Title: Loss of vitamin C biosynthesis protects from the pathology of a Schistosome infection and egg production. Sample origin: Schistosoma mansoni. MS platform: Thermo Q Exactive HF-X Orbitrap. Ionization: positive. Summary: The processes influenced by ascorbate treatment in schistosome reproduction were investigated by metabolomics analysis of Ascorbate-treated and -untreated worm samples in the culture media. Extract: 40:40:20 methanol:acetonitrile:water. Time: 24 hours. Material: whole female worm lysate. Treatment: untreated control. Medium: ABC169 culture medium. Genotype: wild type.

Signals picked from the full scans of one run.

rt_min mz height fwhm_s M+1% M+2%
12.95 189.073 7.2e4 5 - -
12.95 365.206 5.4e4 10 - -
12.96 81.070 8.0e4 42 - -
12.96 391.283 7.6e4 23 - -
12.96 112.075 7.2e4 25 - -
12.98 74.096 2.6e6 262 - -
12.98 104.107 2.5e6 5 - -
12.98 90.091 6.0e5 110 - -
12.98 111.055 5.6e5 127 - -
12.98 239.105 4.4e5 6 - -
12.98 96.044 3.5e5 8 - -
12.98 138.054 2.8e5 5 - -
12.98 110.060 2.7e5 14 - -
12.98 109.076 2.5e5 40 - -
12.98 111.091 2.5e5 5 - -
12.98 97.076 2.4e5 5 - -
12.98 124.039 2.1e5 12 - -
12.98 87.091 1.7e5 7 - -
12.98 141.065 1.5e5 7 - -
12.98 125.107 1.4e5 45 - -
12.98 81.045 1.1e5 29 - -
12.98 140.001 1.0e5 42 - -
12.98 104.992 9.7e4 78 - -
12.98 94.065 9.5e4 15 - -
12.98 155.081 9.4e4 29 - -
12.98 80.948 8.5e4 83 - -
12.98 72.044 8.4e4 9 - -
12.98 359.027 7.2e4 18 - -
12.98 121.064 7.0e4 9 - -
13.00 114.073 9.8e4 47 - -
13.00 183.061 7.9e4 16 - -
13.02 160.901 1.6e5 59 - -
13.04 193.133 9.2e4 8 - -
13.06 89.079 1.0e5 84 - -
13.08 159.112 1.2e5 62 - -
13.08 193.001 9.7e4 83 - -
13.08 199.107 6.7e4 22 - -
13.08 313.174 5.6e4 20 - -
13.12 212.089 8.3e4 20 - -
13.12 344.226 4.3e4 13 - -
13.16 370.294 9.7e4 21 - -
13.16 252.143 8.8e4 23 - -
13.16 388.126 6.1e4 12 - -
13.18 189.134 8.5e5 20 - -
13.18 131.081 2.3e5 13 - -
13.18 212.101 1.6e5 31 - -
13.18 817.897 1.1e5 12 - -
13.18 1029.767 1.0e5 9 - -
13.18 118.110 9.6e4 40 - -
13.18 138.054 9.4e4 40 - -
13.18 158.081 9.2e4 15 - -
13.18 228.231 8.6e4 8 - -
13.18 772.272 6.9e4 28 - -
13.18 257.967 6.7e4 60 - -
13.20 157.073 9.0e4 16 - -
13.20 248.058 8.8e4 47 - -
13.20 258.021 5.8e4 6 - -
13.21 197.016 9.1e4 90 - -
13.21 139.050 6.7e4 5 - -
13.23 74.096 2.6e6 5 - -
13.23 390.876 1.5e5 34 - -
13.23 200.128 6.4e4 12 - -
13.23 365.206 6.4e4 6 - -
13.23 314.145 5.9e4 17 - -
13.23 202.180 5.2e4 24 - -
13.25 297.081 5.2e4 17 - -
13.27 118.084 9.4e4 20 - -
13.29 339.970 8.2e4 20 - -
13.29 156.073 7.2e4 7 - -
13.29 212.153 5.9e4 14 - -
13.29 82.052 4.6e4 8 - -
13.31 224.127 8.4e4 38 - -
13.31 72.044 5.6e4 6 - -
13.33 74.096 2.6e6 9 - -
13.33 367.910 6.6e4 20 - -
13.33 420.318 5.1e4 8 - -
13.35 84.064 1.1e5 98 - -
13.35 155.154 4.8e4 10 - -
13.37 194.083 4.9e4 21 - -
13.39 331.043 6.7e4 21 - -
13.39 465.142 5.3e4 15 - -
13.39 121.065 5.1e4 14 - -
13.41 162.112 2.3e5 40 - -
13.41 239.027 8.2e4 36 - -
13.41 117.102 7.3e4 50 - -
13.41 155.081 6.7e4 13 - -
13.41 245.071 6.4e4 14 - -
13.41 228.231 6.2e4 27 - -
13.41 274.993 5.4e4 23 - -
13.41 145.097 4.5e4 5 - -
13.45 94.929 8.9e4 53 - -
13.45 159.076 5.1e4 9 - -
13.46 158.081 7.2e4 69 - -
13.46 210.997 4.9e4 14 - -
13.46 178.986 4.6e4 8 - -
13.48 91.054 5.1e5 357 - -
13.48 95.077 3.6e4 15 - -
13.50 148.096 7.2e4 22 - -
13.50 317.933 5.9e4 13 - -
13.50 149.070 5.4e4 16 - -
13.50 772.270 5.4e4 12 - -
13.50 313.174 5.4e4 9 - -
13.52 74.096 2.7e6 9 - -
13.52 87.055 7.5e4 15 - -
13.52 212.152 6.6e4 29 - -
13.52 87.044 6.0e4 62 - -
13.52 270.148 4.9e4 14 - -
13.54 94.065 6.4e4 28 - -
13.54 404.176 5.5e4 12 - -
13.54 915.234 5.3e4 8 - -
13.54 403.181 4.6e4 7 - -
13.54 82.052 4.5e4 14 - -
13.56 128.953 3.6e5 107 - -
13.56 446.119 3.2e5 165 - -
13.56 87.092 5.9e4 52 - -
13.56 299.060 5.6e4 6 - -
13.56 314.146 5.3e4 7 - -
13.56 212.164 4.9e4 16 - -
13.58 199.107 7.4e4 27 - -
13.58 359.027 4.8e4 40 - -
13.60 820.859 8.4e4 8 - -
13.60 156.072 7.9e4 6 - -
13.60 193.133 7.8e4 62 - -
13.62 212.089 1.1e5 17 - -
13.62 239.105 9.8e4 34 - -
13.62 239.148 7.4e4 58 - -
13.64 74.096 2.7e6 8 - -
13.64 226.179 1.9e5 97 - -
13.64 100.112 1.3e5 36 - -
13.64 113.107 9.5e4 35 - -
13.64 213.123 7.5e4 30 - -
13.64 212.038 6.8e4 107 - -
13.64 107.060 6.8e4 10 - -
13.64 251.053 6.0e4 13 - -
13.64 167.048 5.9e4 43 - -
13.64 136.075 5.6e4 12 - -
13.64 178.986 3.5e4 5 - -
13.66 194.084 6.6e4 15 - -
13.68 155.154 6.1e4 24 - -
13.68 96.922 6.1e4 10 - -
13.70 145.008 8.0e4 9 - -
13.70 72.044 6.3e4 19 - -
13.70 148.116 5.9e4 10 - -
13.70 205.047 5.7e4 15 - -
13.70 199.039 5.6e4 15 - -
13.70 391.283 5.3e4 19 - -
13.70 1029.515 5.1e4 7 - -
13.70 145.097 5.1e4 12 - -
13.72 346.981 8.0e4 93 - -
13.72 245.071 5.0e4 7 - -
13.73 367.910 8.3e4 42 - -
13.73 311.944 8.0e4 64 - -
13.73 250.037 4.3e4 15 - -
13.75 431.084 1.1e5 62 - -
13.75 210.997 3.6e4 9 - -
13.77 74.096 2.5e6 9 - -
13.77 83.060 2.2e6 8 - -
13.77 156.080 9.8e4 15 - -
13.79 257.932 3.4e5 12 - -
13.79 212.100 1.5e5 27 - -
13.79 182.081 8.5e4 34 - -
13.79 212.164 5.8e4 19 - -
13.81 262.887 9.5e4 10 - -
13.81 428.035 8.5e4 16 - -
13.81 214.099 6.0e4 24 - -
13.83 95.085 9.3e4 71 - -
13.83 382.043 7.6e4 24 - -
13.83 404.175 6.8e4 19 - -
13.83 164.091 6.5e4 54 - -
13.83 284.221 4.2e4 9 - -
13.85 250.050 6.4e5 57 - -
13.85 96.922 6.5e4 10 - -
13.85 155.081 6.5e4 13 - -
13.85 85.084 4.1e4 14 - -
13.85 180.086 3.9e4 13 - -
13.87 403.178 7.3e4 50 - -
13.87 117.102 7.2e4 40 - -
13.87 149.070 6.9e4 14 - -
13.87 143.081 6.6e4 27 - -
13.87 300.470 4.0e4 17 - -
13.89 207.017 8.6e4 89 - -
13.91 83.060 2.3e6 20 - -
13.91 198.000 2.5e5 73 - -
13.91 150.026 6.1e4 6 - -
13.91 265.007 4.8e4 9 - -
13.91 157.097 4.7e4 6 - -
13.91 213.094 4.3e4 8 - -
13.93 212.101 1.3e5 16 - -
13.93 465.143 7.0e4 47 - -
13.93 344.226 5.2e4 17 - -
13.95 438.840 5.1e4 15 - -
13.97 118.122 7.8e5 112 - -
13.97 370.981 5.2e4 10 - -
13.97 134.044 3.5e4 8 - -
13.99 374.902 2.4e5 106 - -
13.99 375.936 2.2e5 75 - -
13.99 281.967 1.8e5 88 - -
13.99 452.879 1.8e5 88 - -
13.99 314.917 1.1e5 12 - -
13.99 236.148 6.2e4 8 - -
